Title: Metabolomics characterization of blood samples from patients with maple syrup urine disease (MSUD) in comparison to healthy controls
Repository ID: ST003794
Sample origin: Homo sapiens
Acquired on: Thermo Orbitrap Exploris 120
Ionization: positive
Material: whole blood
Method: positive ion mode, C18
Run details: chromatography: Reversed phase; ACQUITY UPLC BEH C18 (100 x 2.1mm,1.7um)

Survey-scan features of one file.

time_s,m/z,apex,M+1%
389,96.0893,1.9e6,-
389,421.2917,1.5e6,-
389,331.1453,1.4e6,-
389,323.2943,1.3e6,-
389,498.2352,1.1e6,-
389,828.5499,1.0e6,-
389,281.1643,8.1e5,-
390,163.0725,9.0e6,-
390,806.5686,5.7e6,50
390,364.2815,5.5e6,-
390,251.1611,4.8e6,-
390,560.3108,3.5e6,-
390,486.2948,2.3e6,-
390,136.0216,1.8e6,-
390,193.1197,1.7e6,-
390,144.1746,1.5e6,-
390,426.2174,1.1e6,-
390,512.5028,1.1e7,42
390,544.3368,1.0e7,29
390,675.5426,7.9e6,44
390,184.0732,4.5e6,-
390,701.5581,3.5e6,-
390,459.3076,3.0e6,-
390,295.1875,2.4e6,-
390,718.5729,2.1e6,-
390,391.2837,1.9e6,-
390,329.1662,1.8e6,-
390,98.9845,1.7e6,-
390,233.1316,1.7e6,-
390,455.1647,1.5e6,-
390,453.3425,1.3e6,-
390,167.1066,1.2e6,-
391,282.2214,1.0e7,-
391,752.5192,7.9e6,42
391,435.3071,3.2e6,-
391,300.2894,3.2e6,-
391,809.5849,2.6e6,-
391,319.1512,2.3e6,-
391,697.5244,1.6e6,-
391,535.5187,8.1e6,-
